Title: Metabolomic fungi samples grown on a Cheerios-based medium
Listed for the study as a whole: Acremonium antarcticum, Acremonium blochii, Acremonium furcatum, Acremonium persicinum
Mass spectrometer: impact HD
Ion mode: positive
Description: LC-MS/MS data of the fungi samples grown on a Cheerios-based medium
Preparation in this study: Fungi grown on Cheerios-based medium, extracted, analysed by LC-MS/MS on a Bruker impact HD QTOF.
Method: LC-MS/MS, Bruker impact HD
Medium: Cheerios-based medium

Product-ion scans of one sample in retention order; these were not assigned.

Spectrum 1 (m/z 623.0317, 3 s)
287.947 51;
291.941 42;
331.955 102;
333.951 56;
351.956 44;
352.940 49;
353.960 52;
393.972 138;
413.980 52;
415.966 84;
455.992 164;
457.980 49;
475.992 143;
477.987 393;
478.970 58;
540.006 812;
541.011 84;
558.019 228;
623.030 999

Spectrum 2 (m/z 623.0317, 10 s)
287.943 61;
289.945 58;
290.002 48;
291.936 50;
331.954 106;
351.961 82;
354.937 43;
373.964 54;
393.970 201;
413.977 198;
415.972 93;
455.985 222;
457.979 53;
475.994 222;
477.989 314;
519.993 41;
540.003 948;
541.013 82;
558.019 239;
602.046 43;
623.032 999

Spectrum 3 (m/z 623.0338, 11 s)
204.983 34;
245.935 69;
250.975 38;
269.940 43;
274.932 35;
287.940 55;
288.930 32;
289.944 58;
290.926 48;
291.994 34;
292.923 42;
311.953 66;
331.952 97;
332.948 36;
351.957 61;
353.954 65;
354.945 39;
373.968 78;
393.972 172;
395.966 67;
413.976 94;
414.950 34;
415.971 93;
416.973 33;
455.987 144;
475.995 139;
477.988 225;
478.993 33;
540.006 710;
541.009 110;
558.016 281;
559.021 41;
623.033 999

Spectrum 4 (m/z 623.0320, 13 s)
206.970 57;
247.935 63;
248.975 62;
285.950 52;
287.945 57;
289.938 99;
329.964 70;
331.941 90;
336.947 57;
349.957 60;
351.958 177;
353.958 64;
374.965 55;
393.969 165;
411.967 86;
413.975 118;
415.969 162;
455.988 202;
457.982 63;
475.993 237;
477.989 373;
494.007 61;
540.007 879;
541.013 86;
558.020 265;
559.016 68;
623.032 999

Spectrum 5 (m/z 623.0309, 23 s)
248.979 42;
287.942 34;
331.956 64;
337.106 54;
351.955 33;
370.958 36;
393.971 209;
413.974 88;
415.974 173;
455.994 140;
457.982 55;
475.989 149;
477.988 254;
540.007 619;
541.013 107;
558.014 206;
560.017 32;
623.033 999

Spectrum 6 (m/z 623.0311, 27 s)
125.991 44;
245.937 34;
247.931 46;
269.931 59;
274.929 40;
288.931 43;
289.940 73;
331.953 109;
333.945 55;
349.964 40;
351.961 69;
354.958 46;
373.961 38;
391.961 39;
393.973 256;
413.978 122;
415.974 129;
455.982 117;
457.986 89;
475.992 117;
476.987 41;
477.982 186;
478.989 43;
495.995 35;
540.006 831;
541.005 90;
558.018 276;
559.013 49;
602.021 39;
623.033 999

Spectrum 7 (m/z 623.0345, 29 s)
248.980 49;
274.932 49;
289.945 70;
331.950 93;
332.947 43;
351.959 99;
353.956 47;
373.960 59;
393.969 159;
395.965 68;
413.978 103;
415.978 104;
455.985 106;
457.982 37;
475.988 125;
476.998 47;
477.988 320;
478.976 47;
540.008 923;
541.005 92;
558.018 222;
623.033 999

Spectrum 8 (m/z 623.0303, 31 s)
267.123 44;
268.930 56;
274.932 41;
287.950 66;
290.937 51;
291.936 49;
307.153 50;
311.949 47;
329.956 55;
331.959 70;
351.961 96;
353.952 72;
371.968 43;
373.963 64;
393.969 100;
395.962 42;
413.979 116;
415.979 72;
455.984 145;
475.993 134;
477.987 344;
540.007 926;
558.014 263;
623.031 999

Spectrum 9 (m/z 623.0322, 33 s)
204.977 46;
289.940 115;
290.926 44;
295.149 43;
329.960 65;
331.960 93;
351.963 67;
373.964 52;
391.976 44;
393.971 255;
394.970 46;
413.981 93;
415.970 155;
416.961 61;
455.990 201;
457.984 48;
475.997 117;
477.006 46;
477.989 337;
540.004 867;
541.025 77;
558.013 278;
559.017 44;
623.031 999

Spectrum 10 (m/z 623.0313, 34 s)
204.976 33;
208.962 65;
245.930 37;
287.943 40;
289.945 62;
329.956 49;
331.953 67;
333.956 64;
351.964 88;
353.954 40;
373.965 34;
393.972 237;
413.977 111;
415.975 102;
416.951 52;
455.983 121;
475.993 183;
477.989 247;
539.951 37;
540.007 857;
540.997 35;
542.005 34;
558.016 357;
559.019 42;
623.031 999

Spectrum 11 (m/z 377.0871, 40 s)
123.044 18;
141.053 12;
151.038 419;
152.046 22;
153.044 12;
163.036 13;
179.033 771;
180.037 179;
181.048 149;
182.054 12;
193.048 25;
197.044 999;
198.046 63;
199.046 14;
257.079 19;
267.057 16;
273.025 13;
285.075 29;
313.069 25;
341.068 23

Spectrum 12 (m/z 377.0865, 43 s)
123.042 23;
123.080 14;
151.038 448;
152.042 18;
153.049 14;
167.027 11;
169.052 14;
179.033 936;
180.039 94;
181.047 176;
182.051 27;
193.049 12;
197.044 999;
198.048 104;
199.044 11;
257.081 17;
269.003 11;
285.072 16;
295.060 12;
313.072 14;
331.087 23;
375.216 10

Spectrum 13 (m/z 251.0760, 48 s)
100.074 127;
107.086 65;
109.027 186;
109.065 124;
121.097 58;
123.079 123;
137.021 323;
137.059 999;
138.063 88;
138.982 46;
159.117 51;
165.022 128;
169.022 46;
185.046 76;
193.015 399;
193.076 43;
205.038 68;
208.987 118;
211.027 357;
226.995 69;
229.038 407;
247.048 140

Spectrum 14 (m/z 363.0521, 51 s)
109.024 75;
110.068 66;
134.953 51;
137.058 141;
138.980 49;
148.055 65;
152.998 90;
155.070 102;
155.994 46;
160.969 47;
166.976 87;
168.998 45;
170.996 82;
172.987 53;
177.051 55;
180.037 75;
180.994 239;
181.047 116;
191.063 97;
192.071 63;
192.987 82;
194.972 67;
196.992 75;
199.004 71;
207.094 50;
208.990 729;
209.078 160;
209.995 137;
211.002 139;
211.057 65;
218.982 76;
226.998 999;
228.006 85;
240.156 45;
243.015 49;
245.010 83

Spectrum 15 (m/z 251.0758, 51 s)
79.021 51;
81.068 71;
100.074 341;
107.048 40;
109.027 173;
109.062 55;
109.099 92;
121.062 41;
137.021 449;
137.058 999;
138.026 44;
138.062 198;
140.986 45;
150.027 44;
157.017 47;
165.023 94;
167.042 41;
175.002 104;
177.090 37;
183.033 80;
185.047 40;
187.030 58;
189.035 37;
190.996 51;
193.017 295;
194.022 45;
194.082 49;
195.097 63;
199.028 44;
208.992 92;
209.991 42;
211.027 440;
215.024 38;
227.000 103;
229.038 535;
247.050 326

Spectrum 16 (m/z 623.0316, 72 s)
269.937 81;
289.943 73;
290.931 48;
329.961 53;
331.951 87;
333.947 47;
337.103 48;
349.962 63;
351.958 69;
353.953 42;
371.974 44;
373.953 39;
393.970 193;
413.981 55;
415.972 100;
455.987 123;
475.990 164;
477.983 206;
478.993 54;
540.007 836;
541.006 136;
558.017 156;
559.023 48;
623.034 999

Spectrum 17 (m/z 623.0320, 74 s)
125.991 73;
269.939 41;
287.942 43;
289.944 64;
292.924 41;
333.946 72;
351.960 73;
373.962 72;
393.970 180;
411.977 41;
413.976 163;
415.977 76;
455.988 175;
457.981 65;
475.994 140;
477.992 267;
540.005 798;
541.008 80;
558.020 242;
623.031 999

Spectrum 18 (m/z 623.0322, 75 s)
149.066 41;
188.013 41;
245.936 51;
269.936 44;
274.932 47;
287.945 38;
289.941 55;
290.925 85;
331.953 101;
351.965 56;
391.978 57;
393.972 174;
413.974 88;
414.968 47;
415.973 118;
416.974 48;
455.988 166;
456.983 38;
457.983 50;
475.993 235;
477.990 406;
478.987 72;
540.006 919;
541.006 135;
558.016 345;
623.034 999

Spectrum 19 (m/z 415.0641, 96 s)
110.057 50;
130.156 45;
137.023 131;
152.035 45;
194.080 137;
197.042 228;
219.027 999;
220.029 160;
237.037 136;
271.014 48;
282.181 68

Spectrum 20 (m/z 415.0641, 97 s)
137.023 129;
179.036 88;
194.080 321;
197.041 149;
208.101 49;
219.026 999;
220.027 111;
237.035 70;
286.985 77

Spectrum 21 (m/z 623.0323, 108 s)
125.991 45;
248.974 38;
289.942 71;
291.935 33;
331.956 52;
351.961 63;
391.970 38;
393.972 180;
394.973 46;
413.972 123;
415.972 118;
416.958 43;
455.991 130;
475.995 121;
477.987 228;
478.977 48;
540.005 690;
541.014 117;
542.008 43;
558.017 329;
559.018 61;
623.030 999

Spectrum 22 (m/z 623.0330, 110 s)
287.952 48;
289.940 133;
309.950 62;
329.957 37;
331.957 90;
351.961 96;
353.958 63;
393.972 213;
413.979 115;
415.973 121;
455.988 91;
456.993 40;
475.990 105;
477.006 40;
477.989 219;
478.985 91;
540.005 999;
541.003 71;
558.018 306;
559.016 37;
623.034 881

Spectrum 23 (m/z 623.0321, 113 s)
186.962 48;
274.926 37;
311.946 38;
331.956 116;
351.960 43;
352.943 51;
371.977 36;
373.960 48;
391.974 45;
393.972 182;
413.978 133;
415.973 106;
455.982 181;
475.995 168;
477.990 331;
478.974 41;
540.006 846;
541.014 57;
558.016 334;
623.032 999

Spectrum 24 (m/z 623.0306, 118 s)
289.940 49;
311.944 43;
331.952 57;
333.952 61;
351.961 96;
373.968 47;
391.969 41;
393.970 100;
394.961 60;
411.980 36;
413.976 112;
415.974 104;
455.987 133;
457.981 49;
475.993 211;
476.992 56;
477.988 243;
520.008 36;
540.007 783;
541.011 138;
558.020 221;
559.027 34;
602.026 36;
623.032 999

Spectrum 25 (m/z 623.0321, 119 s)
289.945 82;
290.919 47;
329.951 44;
331.950 63;
351.961 66;
353.956 60;
373.965 60;
391.973 42;
393.972 190;
394.981 44;
411.981 48;
413.985 112;
414.963 40;
415.968 81;
455.988 138;
475.991 228;
477.990 276;
478.988 57;
540.005 923;
541.008 127;
558.020 280;
559.022 59;
623.032 999

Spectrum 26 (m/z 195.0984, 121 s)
77.036 39;
106.039 35;
109.099 47;
135.090 58;
138.065 113;
147.087 36;
149.058 36;
149.107 33;
151.038 999;
152.043 56;
165.055 33;
179.034 126

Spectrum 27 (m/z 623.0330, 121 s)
250.913 47;
287.944 86;
290.925 81;
309.947 43;
329.953 66;
331.953 86;
333.947 40;
351.958 71;
353.952 93;
373.962 51;
393.783 66;
393.969 123;
395.965 74;
411.990 74;
413.978 105;
415.973 164;
416.962 45;
435.995 41;
455.980 92;
457.984 46;
475.994 229;
477.990 297;
478.981 48;
540.005 999;
541.006 107;
542.004 46;
558.016 275;
559.031 47;
560.013 52;
623.032 919

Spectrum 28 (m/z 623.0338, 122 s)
269.934 36;
287.952 64;
331.955 86;
351.963 60;
393.968 114;
413.971 52;
415.966 113;
455.983 118;
457.988 30;
475.996 111;
477.987 319;
540.003 674;
541.009 57;
558.017 234;
559.023 50;
623.032 999

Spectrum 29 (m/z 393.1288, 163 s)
83.048 16;
93.071 16;
100.078 17;
110.022 79;
110.059 25;
124.040 32;
127.072 17;
136.039 27;
149.021 23;
151.040 14;
152.069 52;
165.057 15;
179.033 108;
180.064 155;
181.052 49;
193.085 18;
195.065 23;
196.059 59;
202.051 18;
211.062 34;
217.161 14;
220.064 24;
222.077 41;
223.084 14;
233.046 17;
248.055 999;
249.058 150;
250.061 22;
276.051 60;
305.111 39;
306.118 21;
317.065 20;
329.106 25;
333.109 133;
334.112 16;
375.121 43

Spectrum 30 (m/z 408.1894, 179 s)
86.096 196;
97.063 45;
109.063 35;
120.054 48;
121.067 51;
122.051 54;
130.047 39;
136.048 42;
145.098 41;
148.058 62;
153.055 159;
167.031 37;
185.131 38;
191.067 44;
194.040 36;
195.035 45;
203.073 36;
208.059 68;
209.077 78;
233.139 66;
234.078 93;
237.074 51;
244.123 49;
247.045 46;
252.085 999;
253.087 65;
255.091 39;
257.075 87;
262.073 160;
277.092 39;
295.106 62;
301.066 50;
302.081 37;
303.082 45;
311.048 38;
311.152 50

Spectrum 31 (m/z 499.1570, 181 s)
123.041 79;
125.058 66;
131.083 88;
165.089 65;
173.059 65;
179.033 125;
181.048 999;
182.052 130;
195.105 93;
209.081 84;
211.072 68;
219.176 82;
221.075 99;
225.091 119;
237.062 72;
239.087 103;
239.124 79;
241.102 83;
249.079 68;
251.127 71;
251.160 68;
253.142 87;
259.046 83;
259.100 84;
261.071 181;
262.071 95;
267.113 171;
287.101 77;
301.109 105;
303.055 102;
305.060 70;
319.127 91;
329.158 68;
433.037 69;
470.065 63;
497.235 67

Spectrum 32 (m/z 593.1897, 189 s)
145.101 61;
147.040 56;
183.063 85;
209.078 96;
221.078 101;
257.129 55;
260.088 999;
261.094 181;
262.100 65;
267.120 89;
268.097 252;
269.102 64;
275.156 66;
278.001 69;
283.115 67;
289.141 55;
295.149 61;
295.185 154;
308.092 283;
308.186 84;
309.137 79;
311.058 115;
313.063 60;
317.106 99;
323.115 116;
323.149 79;
325.160 101;
329.066 794;
330.069 152;
335.185 63;
337.106 63;
339.136 74;
341.156 82;
345.153 59;
353.198 55;
357.152 90

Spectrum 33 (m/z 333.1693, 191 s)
85.063 55;
109.065 24;
121.100 36;
123.079 22;
130.066 22;
137.023 38;
145.101 21;
149.057 34;
153.053 34;
157.100 21;
163.038 22;
163.072 33;
181.049 490;
182.053 39;
183.061 27;
185.097 35;
195.078 23;
198.067 55;
203.072 31;
213.089 144;
214.093 35;
215.106 26;
219.064 25;
221.080 48;
223.056 23;
246.076 30;
247.060 52;
249.039 999;
250.043 86;
251.043 32;
265.072 28;
267.049 595;
268.053 92;
269.049 22;
291.051 63;
331.201 38

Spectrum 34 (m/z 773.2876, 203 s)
147.079 19;
159.117 14;
161.095 13;
161.132 13;
175.147 49;
185.131 10;
203.142 158;
204.146 21;
221.153 87;
222.157 16;
231.137 342;
232.141 55;
249.148 943;
250.152 152;
251.155 15;
267.158 13;
279.104 12;
323.133 15;
341.141 45;
351.126 119;
352.129 23;
369.137 888;
370.140 168;
371.136 53;
385.187 18;
387.148 999;
388.151 199;
389.148 57;
409.129 11

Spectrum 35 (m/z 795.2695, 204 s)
137.057 13;
160.987 45;
181.048 16;
188.069 19;
220.119 28;
231.142 13;
249.143 32;
271.130 408;
272.134 37;
301.104 12;
321.111 25;
349.161 22;
369.139 17;
375.177 20;
383.119 11;
385.190 42;
387.148 31;
400.174 19;
403.191 13;
409.130 999;
410.133 237;
411.130 51;
412.122 13;
413.169 11;
429.116 17;
519.258 12

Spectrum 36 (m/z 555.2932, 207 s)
85.063 22;
123.042 39;
139.111 22;
145.101 27;
161.131 23;
181.049 41;
191.068 22;
201.163 28;
207.102 22;
209.077 51;
220.118 73;
221.117 21;
237.109 21;
251.126 21;
253.111 21;
262.108 107;
263.109 50;
269.136 24;
275.158 27;
287.108 28;
289.140 999;
290.144 154;
291.156 130;
292.162 36;
293.169 30;
294.206 35;
295.149 21;
305.138 30;
307.155 35;
309.128 37;
321.088 23;
323.144 25;
325.117 24;
333.169 42;
335.182 51;
357.148 31

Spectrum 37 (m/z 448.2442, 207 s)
87.043 7;
114.064 9;
137.068 8;
154.096 85;
155.102 7;
182.092 162;
183.094 13;
200.103 610;
201.105 65;
202.110 7;
203.142 9;
430.235 22;
448.245 999

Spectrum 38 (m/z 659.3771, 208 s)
99.054 999;
143.117 62;
148.075 61;
171.111 191;
246.149 969;
247.151 187;
270.181 110;
302.174 80;
309.178 65;
317.186 263;
318.188 73;
327.171 122;
327.209 57;
345.181 475;
345.215 108;
346.182 111;
355.202 186;
373.210 84;
426.239 375;
427.242 93;
444.250 370;
445.252 117;
454.267 162;
472.244 56;
472.279 55;
497.315 150;
498.308 82;
515.322 188;
525.308 327;
526.311 94;
543.320 356;
544.325 134;
598.361 94;
641.366 131;
642.370 92;
659.375 106

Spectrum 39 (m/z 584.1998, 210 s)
84.079 17;
124.073 12;
194.044 25;
196.060 113;
206.042 27;
208.059 22;
215.065 11;
242.102 20;
260.092 33;
262.106 999;
263.110 165;
264.118 40;
269.110 11;
280.116 14;
282.111 74;
283.115 26;
290.102 62;
317.113 13;
322.104 38;
324.069 11;
345.178 20;
373.175 66;
374.176 10;
381.157 14;
401.170 44;
435.140 49;
436.141 12;
437.147 44;
439.140 10;
584.202 40

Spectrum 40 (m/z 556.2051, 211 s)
84.081 30;
123.039 19;
181.049 141;
188.070 34;
194.045 14;
196.059 86;
206.044 24;
208.058 32;
214.107 18;
250.084 29;
251.094 16;
259.129 16;
260.088 29;
262.107 999;
263.110 154;
264.122 37;
265.122 14;
282.112 136;
283.111 29;
287.123 17;
290.103 35;
293.133 16;
297.075 24;
298.078 17;
305.176 19;
322.098 24;
345.173 19;
373.174 38;
381.160 19;
401.174 19;
407.144 36;
437.147 24;
439.143 22;
442.199 55;
451.104 33;
556.210 15
